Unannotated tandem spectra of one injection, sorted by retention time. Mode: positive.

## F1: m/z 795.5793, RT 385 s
795.587 (100), 788.600 (2), 787.610 (2), 786.593 (2), 785.593 (4), 784.588 (92), 747.506 (12), 654.555 (6), 623.508 (9), 606.554 (18), 601.522 (3), 579.528 (1), 184.073 (19), 146.983 (2)

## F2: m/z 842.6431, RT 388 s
842.643 (23), 784.590 (100), 184.073 (10)

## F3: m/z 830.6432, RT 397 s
772.590 (100), 771.494 (6), 743.583 (2), 647.502 (6), 184.074 (15)

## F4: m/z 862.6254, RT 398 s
862.632 (100), 845.557 (1), 806.577 (12), 804.621 (2), 804.589 (3), 782.660 (2), 780.590 (2), 775.541 (1), 761.590 (15), 760.586 (2), 744.607 (1), 219.176 (1), 185.077 (1), 184.075 (11)

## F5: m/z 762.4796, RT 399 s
760.161 (10), 186.078 (28), 185.076 (54), 184.073 (100), 125.000 (6), 86.098 (2)

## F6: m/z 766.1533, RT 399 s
762.592 (3), 707.508 (5), 625.520 (100), 341.307 (3), 184.073 (47)

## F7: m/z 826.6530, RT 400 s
826.643 (90), 808.693 (2), 808.650 (2), 768.592 (100), 766.598 (3), 766.573 (1), 725.511 (2), 646.611 (2), 627.541 (1), 264.262 (1), 185.075 (1), 184.072 (19)

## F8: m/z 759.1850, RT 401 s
186.077 (3), 185.076 (17), 184.073 (100), 124.999 (3)

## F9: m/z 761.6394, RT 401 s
759.167 (23), 578.524 (3), 505.351 (3), 497.346 (5), 496.342 (4), 185.074 (41), 184.961 (6), 184.857 (6), 184.072 (100), 166.063 (2), 125.000 (11), 86.097 (5)

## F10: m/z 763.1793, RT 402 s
761.163 (2), 760.165 (2), 187.081 (1), 186.078 (17), 185.076 (34), 184.073 (100), 124.999 (4), 86.098 (2)

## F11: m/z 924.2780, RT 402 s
924.278 (100), 889.243 (14), 519.141 (3), 503.112 (3), 445.121 (16), 429.091 (20), 371.103 (25), 355.071 (24), 341.019 (7), 297.082 (2), 281.052 (6), 267.001 (2), 223.064 (2), 221.084 (1)

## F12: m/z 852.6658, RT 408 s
852.659 (35), 834.604 (3), 794.610 (100), 792.616 (1), 184.073 (12)

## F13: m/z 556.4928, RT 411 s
556.491 (35), 539.469 (6), 521.461 (100), 519.822 (5), 339.293 (19), 313.278 (7), 311.281 (1), 311.259 (12), 297.238 (2), 285.241 (15), 283.229 (8), 257.210 (18), 121.096 (1), 95.085 (1)

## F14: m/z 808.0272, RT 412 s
806.004 (1), 788.612 (44), 787.603 (100), 786.605 (63), 749.567 (2), 749.512 (49), 625.519 (36), 603.546 (13), 506.375 (1), 185.078 (4), 184.073 (50), 146.982 (4)

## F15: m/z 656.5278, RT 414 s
656.530 (100), 639.498 (39), 621.494 (56), 591.374 (3), 361.273 (2), 359.253 (6), 337.274 (40), 335.258 (10), 311.258 (6), 309.046 (2), 285.221 (8), 269.230 (3), 267.208 (5), 201.162 (2)

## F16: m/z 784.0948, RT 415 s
781.114 (2), 185.074 (6), 184.073 (100), 125.000 (3)

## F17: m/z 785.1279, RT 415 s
783.575 (6), 782.571 (4), 761.600 (2), 761.568 (2), 760.584 (3), 603.541 (2), 185.077 (9), 184.074 (100), 125.000 (2)

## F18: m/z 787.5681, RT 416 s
785.098 (21), 604.540 (3), 525.375 (5), 524.372 (4), 185.075 (41), 184.962 (6), 184.073 (100), 125.000 (9), 86.097 (4)

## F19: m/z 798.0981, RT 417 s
798.092 (28), 788.608 (3), 787.604 (94), 786.599 (100), 750.516 (9), 749.511 (13), 626.523 (5), 625.520 (9), 603.534 (3), 502.320 (2), 185.077 (10), 184.073 (93), 146.982 (2), 124.999 (3)

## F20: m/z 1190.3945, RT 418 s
1190.389 (100), 1117.700 (3), 1061.665 (3), 809.597 (6), 809.564 (2), 808.589 (81), 788.616 (3), 787.609 (17), 786.608 (78), 782.564 (2), 774.605 (7), 749.501 (4), 259.169 (3), 184.073 (6)

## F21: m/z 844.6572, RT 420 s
844.654 (26), 786.605 (100), 184.073 (10)

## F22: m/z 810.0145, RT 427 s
808.019 (1), 807.987 (1), 791.649 (2), 750.516 (4), 626.520 (4), 604.533 (2), 185.079 (1), 184.073 (100), 125.000 (2)

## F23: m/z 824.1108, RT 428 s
824.108 (8), 822.016 (1), 821.977 (2), 813.665 (2), 813.626 (11), 812.622 (15), 776.535 (3), 775.503 (1), 765.595 (1), 764.554 (1), 185.075 (8), 184.073 (100), 124.998 (3)

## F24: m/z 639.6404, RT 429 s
639.638 (100), 622.350 (6), 622.308 (14), 534.527 (17), 534.500 (1), 516.527 (5), 510.180 (11), 312.294 (4), 311.312 (3), 311.287 (1), 284.274 (2), 284.256 (2), 264.270 (7), 88.112 (19)

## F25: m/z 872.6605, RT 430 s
872.659 (100), 814.628 (28), 813.621 (3), 785.659 (1), 185.077 (1), 184.073 (11)

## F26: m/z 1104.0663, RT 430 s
1104.072 (51), 552.537 (55), 534.527 (100), 532.817 (2), 516.533 (2), 516.510 (3), 282.284 (2), 264.268 (9)

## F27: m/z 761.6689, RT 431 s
759.207 (3), 743.632 (7), 186.077 (12), 185.076 (34), 184.073 (100), 125.000 (3)

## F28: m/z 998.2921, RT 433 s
998.295 (100), 963.257 (11), 519.140 (2), 503.108 (6), 445.121 (11), 429.087 (13), 415.039 (1), 371.102 (17), 355.072 (14), 341.020 (5), 297.081 (1), 281.052 (4), 267.000 (1), 223.064 (1)

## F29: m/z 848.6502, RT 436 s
848.659 (100), 790.627 (39), 789.625 (5), 185.077 (1), 184.073 (14)

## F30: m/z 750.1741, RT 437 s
707.500 (74), 627.523 (42), 609.524 (100), 387.291 (8), 369.363 (20), 184.072 (6)

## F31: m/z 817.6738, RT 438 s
817.672 (100), 815.041 (1), 761.596 (3), 759.647 (5), 759.593 (11), 758.605 (4), 655.619 (1), 637.594 (1), 634.614 (3), 628.623 (1), 465.351 (1), 186.076 (1), 185.075 (1), 184.073 (12)

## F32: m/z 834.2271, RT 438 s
834.221 (100), 775.582 (28), 774.581 (11), 651.592 (18), 650.585 (10), 445.121 (11), 429.090 (8), 371.101 (27), 355.072 (21), 341.018 (4), 281.052 (5), 266.999 (3), 223.064 (2), 184.073 (11)

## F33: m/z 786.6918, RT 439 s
784.147 (7), 768.651 (12), 185.076 (30), 184.073 (100), 124.999 (5), 86.097 (2)

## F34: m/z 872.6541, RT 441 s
872.661 (100), 814.635 (62), 813.619 (1), 789.622 (2), 785.654 (2), 184.073 (13)

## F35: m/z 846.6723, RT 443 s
788.621 (100), 184.073 (12)

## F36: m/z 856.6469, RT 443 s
856.648 (100), 798.639 (10), 184.073 (11)

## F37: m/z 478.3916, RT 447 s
478.394 (96), 461.272 (3), 443.286 (1), 355.086 (1), 88.113 (100)

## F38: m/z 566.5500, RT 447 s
566.558 (25), 549.550 (2), 548.546 (100), 530.549 (6), 530.514 (2), 518.548 (2), 493.400 (6), 284.288 (3), 282.278 (3), 264.271 (26), 254.248 (4), 236.238 (27), 224.238 (4), 195.103 (2)

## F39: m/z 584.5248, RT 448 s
584.529 (19), 567.503 (4), 549.492 (100), 339.292 (8), 313.276 (12), 311.260 (9), 285.243 (8)

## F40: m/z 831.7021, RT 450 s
831.695 (100), 813.685 (1), 773.655 (26), 184.073 (19)

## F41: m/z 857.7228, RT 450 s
799.660 (100), 798.636 (2), 797.646 (3), 184.073 (13)

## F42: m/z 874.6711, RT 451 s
874.673 (100), 816.641 (11), 815.631 (1), 184.072 (11)

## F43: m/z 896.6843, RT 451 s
838.633 (100), 837.586 (23), 836.591 (2), 795.618 (2), 736.581 (1), 713.588 (7), 691.591 (1), 184.073 (7)

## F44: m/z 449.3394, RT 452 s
449.340 (100), 431.456 (1), 419.809 (1), 419.315 (11), 367.254 (1), 162.946 (2), 149.022 (1), 59.062 (44)

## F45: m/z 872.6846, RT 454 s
814.639 (100), 813.619 (1), 813.579 (7), 787.593 (1), 689.578 (2), 550.334 (1), 309.296 (1), 184.073 (22)

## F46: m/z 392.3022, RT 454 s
280.165 (8), 279.161 (4), 262.152 (3), 261.151 (1), 168.037 (6), 167.033 (12), 150.026 (50), 149.023 (100), 122.028 (2), 121.027 (2), 113.132 (2), 72.091 (1), 71.087 (4), 57.073 (2)

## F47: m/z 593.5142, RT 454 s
593.519 (37), 575.511 (100), 561.546 (1), 557.549 (2), 403.385 (1), 339.300 (10), 337.275 (11), 313.274 (19), 311.254 (8), 265.276 (3), 263.262 (6), 262.250 (5), 179.178 (1)

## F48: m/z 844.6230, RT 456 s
844.631 (100), 788.619 (1), 786.604 (41), 785.553 (11), 784.579 (1), 741.528 (1), 686.426 (1), 682.659 (1), 664.643 (1), 661.575 (1), 661.550 (1), 639.581 (1), 184.074 (5), 182.168 (1)

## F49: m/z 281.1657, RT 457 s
281.166 (23), 207.093 (16), 206.090 (13), 205.082 (5), 151.028 (100), 150.027 (73), 149.023 (53), 123.040 (2), 123.032 (5), 122.031 (4), 121.030 (3), 94.035 (2), 93.035 (1), 65.041 (2)

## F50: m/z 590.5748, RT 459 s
590.576 (100), 326.300 (1), 308.295 (9), 250.248 (4), 195.121 (11), 177.114 (3), 151.094 (2), 133.087 (3), 89.063 (2)

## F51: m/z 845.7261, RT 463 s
845.725 (23), 787.672 (100), 787.595 (1), 769.665 (1), 184.073 (16)

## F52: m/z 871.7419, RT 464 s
871.742 (18), 813.688 (100), 184.073 (13)

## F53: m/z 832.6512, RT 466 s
830.004 (1), 803.123 (3), 774.644 (100), 773.572 (2), 773.514 (6), 773.487 (3), 691.607 (11), 670.640 (25), 652.633 (12), 649.522 (12), 630.619 (3), 616.621 (1), 612.619 (5), 184.073 (22)

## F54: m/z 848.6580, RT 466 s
848.660 (100), 845.941 (1), 790.639 (18), 789.577 (1), 184.073 (11)

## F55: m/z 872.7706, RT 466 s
814.693 (100), 813.688 (7), 813.576 (22), 787.677 (2), 689.586 (4), 667.603 (1), 185.076 (2), 184.073 (15)

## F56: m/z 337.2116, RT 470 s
337.214 (67), 279.088 (8), 216.949 (1), 201.054 (1), 59.062 (100)

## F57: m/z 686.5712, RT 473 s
686.565 (100), 669.568 (13), 669.540 (27), 651.535 (76), 408.310 (7), 391.285 (60), 339.324 (9), 339.291 (51), 313.263 (7), 313.245 (4), 279.158 (27), 205.088 (13), 167.036 (13), 149.023 (23)

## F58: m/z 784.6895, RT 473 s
766.660 (100), 622.616 (8), 604.605 (48), 588.607 (3), 586.596 (12), 574.591 (2), 282.279 (2), 264.269 (23), 252.269 (2), 184.073 (6)

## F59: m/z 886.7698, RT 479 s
886.776 (100), 883.952 (1), 828.706 (14), 827.602 (1), 826.725 (1), 826.677 (2), 824.681 (2), 823.663 (2), 815.706 (4), 801.695 (3), 742.523 (1), 198.091 (2), 184.072 (2), 86.097 (2)

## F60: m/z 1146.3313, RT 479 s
1146.332 (100), 1111.297 (14), 1095.258 (1), 889.226 (1), 577.131 (1), 519.139 (2), 503.108 (4), 445.119 (11), 429.089 (11), 371.102 (13), 355.070 (13), 341.018 (4), 281.051 (3), 221.083 (1)

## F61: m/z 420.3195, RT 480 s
420.323 (100), 411.314 (39), 403.144 (9), 385.366 (5), 325.046 (8), 313.001 (20), 264.279 (6), 222.018 (9), 180.962 (3), 171.144 (12), 162.949 (9), 150.022 (15), 128.151 (3), 118.923 (6)

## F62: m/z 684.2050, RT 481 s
684.207 (100), 489.060 (1), 429.090 (27), 400.984 (2), 355.071 (11), 341.019 (16), 324.990 (1), 295.105 (1), 281.052 (3), 267.000 (2), 221.084 (5), 207.031 (2), 147.067 (1), 73.047 (1)

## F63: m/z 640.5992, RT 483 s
623.554 (5), 605.543 (100), 604.539 (3), 603.538 (2), 342.307 (1), 341.297 (15), 340.294 (21), 339.290 (11)

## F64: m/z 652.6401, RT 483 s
643.532 (14), 634.636 (16), 634.602 (41), 617.578 (15), 617.549 (30), 617.527 (20), 575.508 (22), 547.468 (14), 407.319 (36), 381.294 (20), 379.281 (47), 355.290 (100), 353.270 (16), 59.063 (14)

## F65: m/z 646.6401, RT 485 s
628.607 (100), 610.591 (11), 598.597 (2), 282.279 (1), 280.264 (4), 264.268 (11), 262.253 (28), 250.253 (2)

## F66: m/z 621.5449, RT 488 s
621.551 (23), 603.574 (100), 585.572 (7), 341.304 (5), 339.291 (14), 337.284 (4), 280.263 (1), 265.259 (1), 264.264 (1), 263.256 (10), 262.252 (11), 250.254 (1), 236.238 (2)

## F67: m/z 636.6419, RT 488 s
619.493 (3), 618.622 (100), 601.540 (9), 601.513 (15), 600.613 (11), 588.609 (3), 339.289 (8), 337.285 (6), 282.285 (6), 265.256 (2), 264.272 (29), 263.241 (4), 252.269 (4), 250.253 (4)

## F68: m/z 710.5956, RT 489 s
710.601 (100), 693.571 (5), 675.567 (82), 669.478 (4), 669.269 (4), 665.442 (3), 650.520 (2), 603.529 (15), 413.331 (17), 369.374 (3), 341.321 (3), 337.270 (9), 267.269 (3), 263.240 (7)

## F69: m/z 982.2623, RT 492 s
982.260 (100), 593.156 (1), 519.138 (2), 503.108 (1), 445.119 (10), 429.092 (6), 415.039 (1), 371.102 (16), 355.070 (11), 341.017 (3), 297.083 (1), 281.050 (4), 267.000 (1), 223.060 (1)

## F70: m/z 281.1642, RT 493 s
281.166 (29), 207.092 (21), 206.090 (9), 205.089 (5), 151.028 (100), 150.991 (1), 150.026 (78), 149.023 (54), 123.033 (4), 122.032 (4), 121.028 (3), 65.044 (1), 57.080 (1)

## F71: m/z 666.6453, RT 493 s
666.644 (100), 648.630 (18), 631.565 (20), 630.633 (2), 618.646 (1), 607.572 (3), 369.352 (3), 369.331 (1), 339.289 (1), 337.277 (4), 311.297 (1), 282.280 (2), 264.268 (2), 59.062 (2)

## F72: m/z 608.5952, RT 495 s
608.604 (29), 590.586 (100), 572.576 (8), 560.565 (2), 268.266 (2), 264.272 (1), 254.248 (4), 250.253 (7), 236.238 (25), 224.239 (2)

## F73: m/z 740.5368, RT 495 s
740.536 (77), 722.515 (14), 599.506 (11), 551.524 (1), 551.495 (3), 481.382 (2), 467.375 (12), 369.364 (2), 361.273 (53), 309.288 (1), 309.277 (4), 283.289 (1), 282.280 (100), 269.222 (1)

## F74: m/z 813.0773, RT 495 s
810.582 (4), 809.658 (4), 795.686 (9), 794.694 (100), 787.593 (8), 753.598 (4), 650.661 (7), 650.628 (7), 632.625 (44), 616.633 (5), 614.627 (11), 278.291 (4), 264.269 (20), 184.073 (81)

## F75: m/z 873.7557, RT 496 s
873.756 (21), 815.703 (100), 184.073 (13)

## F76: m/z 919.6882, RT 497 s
919.693 (100), 901.743 (1), 860.606 (1), 857.642 (1), 838.685 (1), 837.683 (70), 835.014 (1), 778.608 (13), 756.575 (1), 654.614 (4)

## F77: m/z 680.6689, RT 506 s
680.668 (100), 663.456 (57), 607.392 (16), 604.605 (5), 603.535 (2), 575.508 (3), 551.330 (10), 519.446 (3), 495.267 (9), 463.378 (3), 407.318 (2), 383.317 (6), 381.301 (7), 59.063 (15)

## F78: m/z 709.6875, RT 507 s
622.613 (32), 608.387 (3), 604.606 (59), 586.582 (3), 264.269 (9), 88.113 (100), 59.062 (5)

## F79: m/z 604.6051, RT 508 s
604.607 (100), 586.594 (9), 574.596 (2), 368.392 (1), 340.365 (1), 282.281 (3), 264.270 (24), 254.249 (2), 252.269 (2), 250.254 (2), 236.238 (17), 224.239 (1)

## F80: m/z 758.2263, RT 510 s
758.226 (100), 503.110 (16), 429.090 (11), 415.035 (6), 355.070 (6), 341.019 (8), 326.967 (2), 295.104 (1), 281.051 (18), 267.000 (1), 221.083 (4), 207.032 (2), 184.073 (5), 147.065 (2)

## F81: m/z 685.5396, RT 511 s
685.541 (100), 683.438 (1), 671.621 (1), 650.627 (1), 597.479 (1), 407.309 (1), 405.295 (1), 383.321 (1), 342.030 (1)

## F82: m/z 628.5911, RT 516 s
628.600 (100), 611.556 (2), 593.556 (82), 566.951 (2), 467.421 (5), 439.370 (4), 411.350 (7), 383.314 (2), 369.337 (5), 355.319 (2), 355.308 (2), 341.309 (10), 327.288 (8), 313.278 (3)

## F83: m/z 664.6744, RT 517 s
647.547 (7), 646.643 (63), 646.589 (6), 629.553 (11), 608.398 (100), 607.395 (13), 552.338 (80), 551.330 (23), 496.269 (62), 495.267 (37), 440.204 (11), 439.213 (15), 279.285 (7), 278.286 (7)

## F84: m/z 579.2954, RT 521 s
579.297 (18), 301.143 (100)

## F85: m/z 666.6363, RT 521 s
666.639 (85), 648.633 (100), 631.606 (6), 631.573 (19), 630.630 (12), 630.603 (6), 618.621 (14), 610.403 (5), 369.373 (5), 369.348 (19), 367.320 (6), 341.306 (3), 311.291 (5), 264.267 (15)

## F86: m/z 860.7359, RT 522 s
825.703 (100), 807.707 (2), 601.516 (2), 597.523 (2), 597.490 (10), 571.475 (4), 569.462 (4), 563.461 (3), 549.492 (5), 547.478 (8), 545.466 (2), 543.445 (4), 385.278 (2), 259.207 (3)

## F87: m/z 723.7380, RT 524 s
723.739 (87), 706.503 (43), 688.587 (7), 688.556 (9), 663.456 (100), 618.625 (15), 608.565 (8), 607.401 (20), 551.331 (17), 495.263 (10), 370.355 (58), 369.352 (48), 88.113 (16), 59.062 (16)

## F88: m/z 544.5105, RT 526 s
544.516 (100), 413.263 (8), 290.286 (10), 273.263 (28), 272.257 (46), 266.169 (4), 217.190 (4), 203.181 (4), 191.188 (9), 161.130 (3), 154.119 (12), 151.144 (3), 119.083 (11), 109.105 (7)

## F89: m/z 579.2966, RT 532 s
579.294 (17), 301.142 (100)

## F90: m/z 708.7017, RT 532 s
708.698 (100), 650.643 (2), 632.633 (9), 603.540 (3), 575.503 (12), 547.470 (2), 491.414 (2), 463.381 (4), 437.362 (2), 435.347 (10), 411.348 (13), 409.331 (7), 264.270 (2), 59.063 (20)

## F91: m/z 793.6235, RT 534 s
758.737 (58), 735.598 (41), 734.630 (57), 734.523 (61), 731.542 (100), 711.563 (78), 692.688 (40), 674.625 (81), 673.651 (81), 673.618 (74), 672.634 (50), 632.643 (44), 604.535 (37), 88.113 (59)

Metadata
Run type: pooled QC
Method: reversed-phase LC-MS positive mode QTOF
Project: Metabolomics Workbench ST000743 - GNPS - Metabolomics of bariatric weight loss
